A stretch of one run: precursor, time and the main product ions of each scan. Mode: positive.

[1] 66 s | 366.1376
# MZ | Relative
101.974 | 15
110.074 | 13
133.978 | 15
147.989 | 16
243.107 | 14
301.141 | 14
302.150 | 14
319.153 | 15
341.186 | 14
341.906 | 14
364.202 | 10
366.140 | 100

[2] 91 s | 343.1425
# MZ | Relative
105.033 | 16
134.940 | 9
163.076 | 100
164.079 | 15
262.033 | 8
277.015 | 9
295.215 | 8
309.053 | 8
312.960 | 10
318.198 | 7
321.156 | 7

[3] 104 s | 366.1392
# MZ | Relative
141.975 | 11
198.037 | 11
224.936 | 8
238.080 | 9
243.104 | 18
283.135 | 9
286.113 | 8
314.972 | 10
317.193 | 15
322.262 | 10
327.232 | 8
335.211 | 8
359.862 | 8
366.140 | 100

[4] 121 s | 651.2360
# MZ | Relative
175.084 | 7
185.079 | 7
332.225 | 8
337.104 | 100
338.110 | 11
366.146 | 7
387.219 | 7
399.100 | 9
447.167 | 7
450.533 | 7
504.178 | 7
629.441 | 7
630.445 | 7
636.310 | 7

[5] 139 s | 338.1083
# MZ | Relative
141.958 | 19
155.037 | 18
179.074 | 17
183.128 | 20
215.147 | 21
217.105 | 22
225.933 | 22
232.092 | 19
261.065 | 25
279.100 | 17
280.055 | 19
293.174 | 18
320.116 | 17
338.109 | 100

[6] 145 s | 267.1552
# MZ | Relative
95.088 | 4
167.851 | 5
175.076 | 7
186.122 | 4
189.079 | 4
190.060 | 4
207.100 | 10
229.221 | 4
235.144 | 4
249.108 | 10
255.063 | 4
265.101 | 7
265.141 | 11
267.155 | 100

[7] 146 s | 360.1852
# MZ | Relative
96.943 | 9
105.033 | 53
131.085 | 8
139.113 | 7
153.097 | 8
163.074 | 100
164.078 | 15
172.069 | 9
174.984 | 8
177.068 | 7
181.944 | 7
187.102 | 7
244.082 | 9
311.052 | 7

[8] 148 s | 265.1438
# MZ | Relative
111.042 | 7
120.082 | 11
129.068 | 11
159.122 | 13
164.106 | 9
187.111 | 10
189.087 | 13
193.083 | 19
199.114 | 10
227.077 | 8
247.245 | 11
249.109 | 12
251.077 | 12
265.142 | 100

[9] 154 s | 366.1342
# MZ | Relative
95.049 | 15
179.109 | 16
189.126 | 17
221.108 | 14
225.001 | 14
234.124 | 27
285.082 | 16
297.173 | 16
301.110 | 15
321.174 | 14
323.684 | 14
325.199 | 16
357.230 | 16
366.135 | 100

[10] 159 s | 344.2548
# MZ | Relative
94.042 | 9
105.034 | 34
131.057 | 7
142.117 | 8
163.075 | 100
164.077 | 8
181.052 | 23
185.117 | 19
200.191 | 8
265.103 | 8
267.107 | 8
271.185 | 9
325.088 | 10
342.270 | 8

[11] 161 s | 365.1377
# MZ | Relative
129.107 | 4
133.029 | 5
137.080 | 5
152.046 | 4
237.047 | 6
237.096 | 4
298.027 | 5
319.161 | 5
323.164 | 5
324.171 | 5
326.107 | 4
345.068 | 5
363.128 | 6
365.137 | 100

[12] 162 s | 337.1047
# MZ | Relative
139.071 | 7
146.060 | 6
147.081 | 6
166.081 | 6
172.004 | 6
193.153 | 7
195.034 | 6
244.103 | 6
268.093 | 6
313.206 | 6
335.175 | 8
335.213 | 6
335.258 | 6
337.103 | 100

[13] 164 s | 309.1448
# MZ | Relative
121.036 | 6
127.113 | 6
139.050 | 7
147.986 | 5
153.097 | 5
169.041 | 6
177.172 | 6
181.022 | 5
203.100 | 5
206.083 | 6
238.111 | 5
291.135 | 7
307.153 | 18
309.144 | 100

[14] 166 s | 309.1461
# MZ | Relative
99.045 | 6
116.063 | 6
123.046 | 6
123.121 | 6
165.129 | 7
183.136 | 7
201.002 | 8
266.071 | 7
289.083 | 6
289.163 | 7
291.136 | 13
294.184 | 7
307.151 | 53
309.143 | 100

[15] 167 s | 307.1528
# MZ | Relative
121.038 | 12
137.061 | 8
159.079 | 9
207.146 | 9
211.094 | 10
232.159 | 8
244.168 | 9
245.079 | 9
259.989 | 8
265.077 | 10
288.158 | 8
291.132 | 28
305.126 | 9
307.152 | 100

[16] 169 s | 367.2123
# MZ | Relative
129.069 | 6
182.075 | 6
195.023 | 6
201.132 | 6
229.079 | 7
251.124 | 7
254.108 | 7
277.117 | 6
324.185 | 6
327.120 | 7
331.193 | 7
365.136 | 100
365.203 | 12
367.209 | 21

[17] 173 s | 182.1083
# MZ | Relative
107.070 | 28
113.965 | 6
125.061 | 3
141.073 | 4
141.962 | 7
152.053 | 3
159.965 | 5
161.066 | 4
162.012 | 3
163.132 | 100
164.135 | 11
180.103 | 4
180.130 | 5
182.107 | 4

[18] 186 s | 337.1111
# MZ | Relative
107.053 | 25
114.065 | 31
176.083 | 26
299.205 | 31
302.112 | 25
321.195 | 23
331.110 | 40
335.140 | 48
335.177 | 100

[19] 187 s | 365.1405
# MZ | Relative
135.118 | 59
162.098 | 64
177.105 | 64
181.051 | 62
205.122 | 59
252.096 | 56
261.116 | 59
287.064 | 100
307.151 | 56
309.163 | 97
310.169 | 62
312.074 | 56
317.057 | 74
323.176 | 74

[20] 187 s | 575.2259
# MZ | Relative
184.082 | 10
203.085 | 10
233.076 | 17
247.060 | 8
261.103 | 14
283.156 | 8
296.193 | 8
365.135 | 100
366.144 | 18
389.154 | 9
414.186 | 8
452.147 | 12
458.243 | 8
486.197 | 10

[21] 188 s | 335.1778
# MZ | Relative
105.036 | 51
105.063 | 56
117.001 | 56
123.081 | 56
149.060 | 100
150.063 | 88
174.057 | 59
176.082 | 54
196.088 | 68
223.108 | 54
249.153 | 61
281.171 | 61
282.122 | 54
322.083 | 54

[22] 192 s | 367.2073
# MZ | Relative
133.087 | 6
137.061 | 5
160.986 | 6
197.058 | 6
208.141 | 5
226.055 | 6
243.110 | 5
251.126 | 14
349.102 | 6
349.204 | 7
364.117 | 5
365.135 | 100
365.187 | 18
367.209 | 33

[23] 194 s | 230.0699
# MZ | Relative
97.027 | 8
102.064 | 8
104.998 | 8
105.035 | 46
149.059 | 100
150.062 | 11
160.993 | 11
171.100 | 7
195.070 | 8
211.095 | 42
212.100 | 22
213.095 | 7
227.106 | 7
230.069 | 20

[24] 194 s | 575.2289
# MZ | Relative
198.022 | 9
227.127 | 10
233.076 | 15
285.068 | 16
287.066 | 7
365.135 | 100
366.139 | 53
366.199 | 7
367.140 | 14
381.037 | 8
496.191 | 9
505.291 | 8
531.112 | 7
531.162 | 9

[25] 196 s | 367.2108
# MZ | Relative
155.083 | 6
165.065 | 6
194.122 | 6
251.121 | 9
262.103 | 7
294.116 | 7
303.156 | 7
351.208 | 7
364.189 | 7
364.679 | 6
365.013 | 7
365.136 | 100
365.190 | 7
367.208 | 27

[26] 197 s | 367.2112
# MZ | Relative
110.070 | 4
151.042 | 4
203.185 | 4
227.124 | 4
251.126 | 15
276.099 | 5
280.090 | 5
287.848 | 5
293.162 | 5
309.165 | 6
334.203 | 4
349.210 | 4
365.136 | 100
365.193 | 12

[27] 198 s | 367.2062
# MZ | Relative
109.062 | 6
115.046 | 6
128.992 | 6
227.142 | 6
229.082 | 6
251.125 | 13
269.103 | 6
307.116 | 7
309.166 | 10
329.166 | 6
365.136 | 100
365.195 | 26
365.243 | 7
367.209 | 28

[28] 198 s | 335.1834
# MZ | Relative
79.942 | 13
103.057 | 13
105.039 | 17
137.064 | 19
149.060 | 28
165.127 | 14
166.084 | 13
185.084 | 14
209.074 | 15
220.086 | 15
221.074 | 14
229.085 | 16
268.073 | 14
335.181 | 100

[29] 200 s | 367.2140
# MZ | Relative
160.071 | 6
164.078 | 6
185.098 | 5
220.101 | 5
231.205 | 6
249.149 | 6
251.124 | 12
252.115 | 5
283.094 | 6
309.173 | 5
321.216 | 5
339.205 | 5
365.135 | 100
365.190 | 7

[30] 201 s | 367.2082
# MZ | Relative
125.097 | 4
165.086 | 5
223.095 | 6
251.117 | 5
256.106 | 5
258.047 | 5
299.200 | 8
301.138 | 5
325.170 | 5
335.094 | 5
342.241 | 5
365.134 | 100
365.191 | 12
367.207 | 16

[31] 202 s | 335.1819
# MZ | Relative
106.038 | 13
117.029 | 14
127.082 | 14
131.071 | 13
149.062 | 15
150.060 | 47
165.124 | 13
176.079 | 13
177.083 | 15
181.046 | 21
237.081 | 13
290.178 | 16
305.112 | 18
335.181 | 100

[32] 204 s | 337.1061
# MZ | Relative
97.061 | 5
105.036 | 5
130.067 | 7
173.075 | 5
176.077 | 5
177.077 | 5
222.070 | 5
226.028 | 4
264.142 | 5
273.969 | 5
297.217 | 5
312.197 | 5
335.180 | 30
337.104 | 100

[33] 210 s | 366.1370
# MZ | Relative
102.098 | 10
119.045 | 10
122.075 | 9
127.115 | 12
159.056 | 10
161.059 | 11
164.109 | 9
165.091 | 9
226.055 | 10
243.094 | 10
249.104 | 11
347.192 | 10
349.199 | 9
366.138 | 100

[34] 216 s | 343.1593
# MZ | Relative
101.094 | 10
105.034 | 42
111.075 | 9
143.105 | 9
163.074 | 100
164.078 | 15
245.123 | 9
274.120 | 9
309.178 | 13
309.206 | 10
311.223 | 14
325.208 | 12
327.185 | 11
341.237 | 19

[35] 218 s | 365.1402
# MZ | Relative
167.090 | 3
183.096 | 6
195.102 | 6
217.153 | 3
225.123 | 7
227.151 | 4
268.063 | 3
275.115 | 4
278.997 | 4
304.192 | 4
341.197 | 4
363.178 | 10
363.214 | 8
365.135 | 100

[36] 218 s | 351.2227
# MZ | Relative
151.091 | 30
159.116 | 33
165.088 | 32
207.152 | 32
211.151 | 58
213.124 | 30
229.091 | 30
250.148 | 32
268.070 | 32
289.084 | 34
295.184 | 30
296.080 | 30
327.149 | 32
349.195 | 100

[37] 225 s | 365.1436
# MZ | Relative
91.056 | 27
106.031 | 27
112.073 | 29
115.071 | 27
155.052 | 29
166.055 | 27
168.073 | 27
189.079 | 27
266.169 | 30
296.083 | 30
309.116 | 28
331.185 | 29
363.176 | 100
363.221 | 45

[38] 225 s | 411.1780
# MZ | Relative
105.071 | 7
125.097 | 5
131.044 | 5
139.078 | 6
159.079 | 6
189.996 | 5
193.123 | 6
217.083 | 100
218.090 | 17
223.078 | 6
225.058 | 6
259.236 | 6
350.191 | 6
409.223 | 10

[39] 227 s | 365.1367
# MZ | Relative
127.097 | 4
136.083 | 6
143.078 | 3
176.062 | 4
194.119 | 4
201.129 | 4
205.168 | 4
209.111 | 3
219.067 | 4
246.136 | 3
271.103 | 3
345.123 | 4
363.215 | 13
365.136 | 100

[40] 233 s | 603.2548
# MZ | Relative
139.047 | 7
203.136 | 7
231.136 | 8
261.109 | 24
267.120 | 7
355.120 | 7
365.134 | 100
365.241 | 9
366.140 | 24
367.139 | 7
402.242 | 7
482.241 | 7
484.151 | 7
561.509 | 8

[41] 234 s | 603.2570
# MZ | Relative
133.084 | 6
177.127 | 6
183.107 | 6
260.137 | 7
261.108 | 16
261.155 | 7
262.113 | 7
342.204 | 7
365.133 | 100
366.139 | 31
367.140 | 8
429.224 | 6
474.297 | 7
489.277 | 8

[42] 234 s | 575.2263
# MZ | Relative
129.051 | 8
166.089 | 7
245.074 | 7
261.110 | 35
262.117 | 11
267.989 | 8
337.107 | 100
337.157 | 10
338.105 | 10
339.105 | 7
366.139 | 8
397.214 | 8
521.305 | 9
525.213 | 7

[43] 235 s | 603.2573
# MZ | Relative
125.059 | 6
149.067 | 7
201.115 | 6
227.034 | 6
261.107 | 44
285.075 | 6
314.076 | 8
339.942 | 7
353.126 | 8
355.087 | 6
361.043 | 7
365.135 | 100
366.139 | 26
463.245 | 7

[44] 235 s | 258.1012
# MZ | Relative
101.106 | 5
105.034 | 51
106.038 | 8
163.076 | 100
164.079 | 17
165.081 | 6
182.072 | 6
212.204 | 10
236.089 | 6
239.127 | 36
240.129 | 22
241.136 | 6
256.128 | 5
258.100 | 34

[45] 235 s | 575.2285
# MZ | Relative
124.089 | 8
160.989 | 7
179.144 | 7
261.111 | 40
262.114 | 24
335.179 | 8
336.256 | 8
337.103 | 100
338.111 | 22
338.151 | 7
339.124 | 8
340.066 | 11
358.091 | 13
477.237 | 8

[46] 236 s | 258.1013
# MZ | Relative
105.033 | 28
106.037 | 5
123.045 | 2
135.039 | 2
155.161 | 2
163.076 | 100
164.077 | 17
165.080 | 3
182.983 | 2
225.156 | 2
238.218 | 4
239.127 | 31
240.127 | 15
258.101 | 18

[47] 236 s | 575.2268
# MZ | Relative
129.073 | 6
217.088 | 9
226.061 | 7
261.111 | 38
267.153 | 9
275.086 | 6
337.104 | 100
338.105 | 21
339.118 | 8
339.216 | 7
340.072 | 13
345.142 | 6
358.084 | 7
424.848 | 6

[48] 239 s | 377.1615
# MZ | Relative
105.034 | 10
115.005 | 7
160.989 | 15
237.035 | 7
237.969 | 6
256.150 | 6
258.099 | 100
260.109 | 8
277.075 | 10
295.081 | 17
311.200 | 6
343.236 | 8
375.190 | 8
375.220 | 9

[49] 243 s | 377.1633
# MZ | Relative
160.993 | 7
179.004 | 8
185.095 | 8
197.009 | 9
197.081 | 17
258.100 | 100
259.109 | 9
260.095 | 10
277.079 | 9
289.135 | 10
295.083 | 8
311.221 | 6
325.224 | 6
375.177 | 10

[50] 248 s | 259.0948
# MZ | Relative
105.038 | 64
113.052 | 27
119.079 | 44
123.121 | 25
143.109 | 24
164.078 | 21
165.083 | 22
175.118 | 23
187.184 | 26
189.041 | 25
217.079 | 24
257.198 | 25
257.249 | 27
259.096 | 100

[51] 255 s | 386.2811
# MZ | Relative
109.103 | 8
120.056 | 12
125.063 | 12
138.095 | 8
182.095 | 17
192.085 | 11
205.122 | 8
212.133 | 10
213.136 | 8
285.182 | 10
340.286 | 8
358.136 | 9
384.259 | 9
386.279 | 100

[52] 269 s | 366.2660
# MZ | Relative
107.043 | 19
139.054 | 17
139.113 | 26
147.100 | 17
158.078 | 32
218.082 | 20
243.105 | 26
246.133 | 21
297.094 | 18
326.207 | 17
338.184 | 17
347.184 | 17
348.254 | 60
366.264 | 100

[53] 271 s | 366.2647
# MZ | Relative
105.071 | 13
154.167 | 13
158.072 | 13
197.231 | 15
224.125 | 14
253.170 | 15
279.110 | 13
329.173 | 15
345.168 | 16
348.257 | 66
349.257 | 20
349.294 | 15
351.175 | 13
366.263 | 100

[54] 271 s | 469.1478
# MZ | Relative
107.084 | 9
109.093 | 9
119.049 | 9
183.142 | 11
209.037 | 9
209.126 | 10
230.197 | 9
261.111 | 10
269.181 | 9
416.334 | 9
453.230 | 9
457.252 | 9
467.292 | 9
469.143 | 100

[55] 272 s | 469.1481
# MZ | Relative
102.068 | 7
125.060 | 7
139.073 | 7
142.998 | 6
147.085 | 7
209.149 | 7
211.140 | 7
223.141 | 7
255.145 | 7
326.168 | 8
353.238 | 7
415.750 | 7
467.265 | 11
469.147 | 100

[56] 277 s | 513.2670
# MZ | Relative
120.081 | 9
127.075 | 10
173.137 | 10
184.077 | 9
208.049 | 12
211.154 | 9
253.180 | 9
265.138 | 9
310.113 | 10
445.256 | 10
452.786 | 10
486.100 | 9
511.325 | 10
513.267 | 100

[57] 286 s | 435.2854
# MZ | Relative
91.052 | 7
105.037 | 7
115.033 | 7
121.039 | 10
139.052 | 17
276.694 | 7
297.107 | 7
322.194 | 7
371.211 | 8
381.252 | 7
425.156 | 7
433.224 | 10
433.262 | 20
435.285 | 100

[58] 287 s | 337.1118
# MZ | Relative
101.064 | 29
105.034 | 25
139.010 | 26
158.112 | 25
195.145 | 27
240.118 | 25
242.116 | 25
310.159 | 27
313.202 | 45
321.124 | 27
322.211 | 25
334.295 | 60
335.177 | 38
335.220 | 100

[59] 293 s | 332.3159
# MZ | Relative
105.034 | 23
106.039 | 9
135.121 | 8
149.061 | 71
150.066 | 14
157.017 | 9
167.116 | 7
171.107 | 7
223.090 | 7
252.105 | 7
270.273 | 17
283.108 | 8
304.710 | 8
332.314 | 100

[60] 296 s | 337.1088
# MZ | Relative
125.097 | 19
127.079 | 19
139.052 | 23
170.988 | 23
178.995 | 19
229.061 | 21
285.115 | 20
293.217 | 21
295.048 | 21
295.130 | 19
317.206 | 20
321.168 | 29
335.174 | 26
335.222 | 100

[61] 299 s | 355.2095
# MZ | Relative
105.071 | 9
107.082 | 8
155.106 | 8
157.096 | 9
184.109 | 7
218.026 | 7
229.059 | 7
263.138 | 9
276.109 | 8
301.677 | 7
303.236 | 12
313.216 | 7
353.186 | 11
355.209 | 100

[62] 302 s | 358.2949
# MZ | Relative
91.054 | 7
105.033 | 20
115.084 | 8
155.103 | 7
163.075 | 77
164.079 | 10
249.244 | 8
279.127 | 7
299.222 | 19
321.206 | 7
323.183 | 7
332.236 | 7
340.283 | 10
358.295 | 100

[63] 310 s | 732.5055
# MZ | Relative
111.115 | 3
253.268 | 3
270.278 | 4
282.279 | 12
300.287 | 8
316.321 | 12
317.331 | 3
318.300 | 100
319.302 | 27
319.345 | 3
415.209 | 3
437.197 | 5
695.367 | 4
732.500 | 8

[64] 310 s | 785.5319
# MZ | Relative
211.210 | 2
212.209 | 2
268.263 | 99
269.267 | 22
370.288 | 3
371.327 | 100
372.328 | 24
373.326 | 4
415.213 | 3
416.218 | 2
438.187 | 3
438.227 | 3
439.196 | 4
540.816 | 2

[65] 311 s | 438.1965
# MZ | Relative
179.111 | 16
220.124 | 18
253.113 | 16
253.151 | 20
276.165 | 16
280.181 | 20
288.081 | 16
349.819 | 18
351.022 | 24
357.143 | 18
435.210 | 19
436.263 | 30
436.295 | 25
438.196 | 100

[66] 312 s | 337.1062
# MZ | Relative
121.069 | 7
140.010 | 6
169.152 | 8
201.095 | 6
226.809 | 7
235.112 | 6
249.190 | 7
251.105 | 6
293.128 | 6
314.146 | 7
321.088 | 6
321.206 | 6
335.218 | 26
337.105 | 100

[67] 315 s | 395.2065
# MZ | Relative
105.033 | 36
111.044 | 9
177.090 | 100
178.094 | 37
183.103 | 12
201.112 | 44
202.115 | 11
208.953 | 10
229.140 | 10
273.166 | 24
293.172 | 10
303.177 | 13
338.109 | 10
393.225 | 10

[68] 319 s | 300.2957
# MZ | Relative
105.032 | 10
109.104 | 9
151.147 | 11
156.079 | 10
163.000 | 9
207.123 | 10
225.094 | 9
244.209 | 9
252.272 | 10
264.271 | 15
281.205 | 11
282.278 | 100
283.281 | 27
284.284 | 14

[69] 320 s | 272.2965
# MZ | Relative
109.062 | 7
119.093 | 6
187.111 | 7
198.093 | 6
204.022 | 6
208.046 | 6
211.201 | 7
229.214 | 5
254.159 | 6
255.234 | 23
272.293 | 100

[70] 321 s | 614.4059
# MZ | Relative
105.038 | 4
109.103 | 3
210.009 | 2
211.205 | 4
252.268 | 13
262.255 | 3
264.269 | 12
265.274 | 4
282.279 | 100
283.283 | 20
284.286 | 6
300.290 | 94
301.292 | 19
458.179 | 4

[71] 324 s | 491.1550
# MZ | Relative
105.034 | 17
149.059 | 15
150.064 | 2
179.002 | 3
249.043 | 3
267.053 | 5
334.096 | 100
335.099 | 10
336.091 | 3
345.064 | 2
371.078 | 7
372.087 | 2
475.107 | 21
476.109 | 4

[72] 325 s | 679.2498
# MZ | Relative
138.118 | 8
227.167 | 10
243.063 | 7
263.138 | 8
314.975 | 8
337.103 | 63
338.110 | 18
348.296 | 7
365.136 | 100
366.138 | 31
367.148 | 10
397.134 | 8
415.166 | 10
677.321 | 12

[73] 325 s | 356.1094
# MZ | Relative
109.097 | 8
123.114 | 15
148.812 | 9
149.059 | 100
194.912 | 9
201.149 | 9
211.135 | 13
241.105 | 8
293.220 | 9
337.205 | 9
339.191 | 9
339.261 | 10
340.261 | 9
356.114 | 9

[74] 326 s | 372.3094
# MZ | Relative
93.069 | 6
118.088 | 7
121.104 | 7
137.064 | 7
149.061 | 22
155.109 | 7
169.088 | 6
211.203 | 9
215.135 | 7
221.111 | 7
261.103 | 6
313.241 | 14
370.346 | 8
372.309 | 100

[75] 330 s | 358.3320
# MZ | Relative
102.054 | 8
105.034 | 21
132.081 | 8
163.051 | 7
163.074 | 100
164.078 | 8
185.122 | 8
236.148 | 8
256.277 | 9
282.285 | 7
292.306 | 8
322.307 | 22
323.254 | 9
323.312 | 12

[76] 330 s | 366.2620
# MZ | Relative
105.034 | 52
123.086 | 26
136.926 | 23
161.132 | 25
177.088 | 63
219.208 | 23
243.161 | 25
305.106 | 54
322.676 | 24
323.127 | 42
327.185 | 23
341.132 | 81
348.253 | 38
366.265 | 100

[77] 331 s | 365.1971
# MZ | Relative
105.033 | 49
109.066 | 10
125.099 | 27
151.118 | 11
171.103 | 11
177.090 | 84
178.093 | 25
243.157 | 100
244.161 | 10
298.023 | 11
305.112 | 11
342.138 | 24
347.186 | 17
348.261 | 30

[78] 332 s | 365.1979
# MZ | Relative
105.035 | 77
105.071 | 27
109.114 | 24
151.091 | 27
177.089 | 100
189.115 | 27
192.074 | 29
221.158 | 27
243.156 | 54
279.227 | 26
305.230 | 30
343.209 | 26
347.183 | 44
348.251 | 66

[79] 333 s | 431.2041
# MZ | Relative
177.092 | 7
270.102 | 7
281.064 | 8
298.130 | 7
305.113 | 8
323.117 | 12
324.125 | 6
341.135 | 11
342.149 | 8
343.124 | 10
361.146 | 6
364.134 | 8
391.142 | 6
431.207 | 100

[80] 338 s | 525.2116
# MZ | Relative
143.055 | 6
143.076 | 6
153.001 | 6
194.940 | 6
207.138 | 6
220.189 | 6
222.138 | 6
337.271 | 6
451.331 | 6
483.784 | 6
487.355 | 11
500.017 | 6
523.347 | 8
525.208 | 100

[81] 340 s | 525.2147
# MZ | Relative
105.073 | 9
151.079 | 11
169.124 | 10
204.104 | 10
209.074 | 10
223.174 | 10
352.237 | 9
363.177 | 9
463.228 | 10
471.344 | 9
471.482 | 9
506.351 | 17
523.317 | 11
525.209 | 100

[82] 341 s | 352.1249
# MZ | Relative
129.028 | 25
137.094 | 29
137.117 | 29
141.960 | 39
151.096 | 30
219.134 | 28
237.114 | 30
237.157 | 24
285.169 | 25
291.157 | 28
329.711 | 25
335.211 | 28
350.225 | 28
352.120 | 100

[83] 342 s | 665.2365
# MZ | Relative
107.082 | 9
132.052 | 9
163.072 | 10
184.944 | 11
221.129 | 9
337.105 | 100
338.108 | 34
344.267 | 10
351.120 | 88
352.123 | 36
357.201 | 9
434.236 | 9
465.512 | 9
487.737 | 10

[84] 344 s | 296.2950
# MZ | Relative
99.097 | 3
107.086 | 3
109.110 | 3
131.003 | 3
135.118 | 3
193.120 | 3
195.131 | 3
196.169 | 6
204.115 | 3
239.234 | 3
251.200 | 4
255.034 | 3
276.205 | 3
296.294 | 100

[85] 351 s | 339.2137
# MZ | Relative
231.871 | 7
241.145 | 7
243.107 | 7
249.187 | 6
281.254 | 6
283.131 | 7
287.194 | 6
299.116 | 11
300.155 | 7
321.241 | 7
323.253 | 7
337.105 | 100
337.231 | 17
339.216 | 35

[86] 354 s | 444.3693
# MZ | Relative
95.086 | 5
96.976 | 5
129.094 | 5
155.109 | 5
161.099 | 5
175.011 | 5
185.136 | 6
191.105 | 5
227.169 | 5
283.211 | 5
303.159 | 7
325.206 | 5
383.123 | 9
444.367 | 100

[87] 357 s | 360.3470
# MZ | Relative
91.914 | 2
105.033 | 30
106.037 | 3
117.068 | 2
126.095 | 2
163.076 | 100
164.080 | 14
165.078 | 2
248.127 | 2
253.272 | 2
317.216 | 2
324.340 | 2
342.338 | 3
360.347 | 8

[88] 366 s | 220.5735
# MZ | Relative
105.034 | 25
106.037 | 7
117.000 | 8
150.984 | 6
160.989 | 16
163.074 | 21
164.086 | 6
191.050 | 7
197.013 | 7
198.014 | 6
209.025 | 8
209.063 | 100
212.985 | 6
218.069 | 11

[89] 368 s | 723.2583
# MZ | Relative
229.009 | 4
275.254 | 10
282.135 | 4
292.281 | 11
355.217 | 11
365.138 | 43
366.137 | 20
367.145 | 9
381.110 | 100
382.114 | 38
383.112 | 16
719.324 | 6
720.324 | 5
721.334 | 5

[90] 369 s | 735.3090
# MZ | Relative
223.134 | 11
225.151 | 18
243.163 | 22
261.175 | 16
269.178 | 21
287.188 | 18
297.239 | 7
298.250 | 6
313.205 | 23
331.216 | 31
349.228 | 9
377.190 | 7
393.163 | 16
735.309 | 100

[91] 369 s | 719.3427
# MZ | Relative
160.046 | 4
243.098 | 7
304.980 | 4
342.274 | 4
363.260 | 4
365.137 | 100
366.137 | 27
366.277 | 4
367.138 | 8
367.186 | 4
367.258 | 5
375.211 | 5
381.114 | 15
381.190 | 4

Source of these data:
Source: Homo sapiens
Acquired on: maXis
Material: skin swab
Title: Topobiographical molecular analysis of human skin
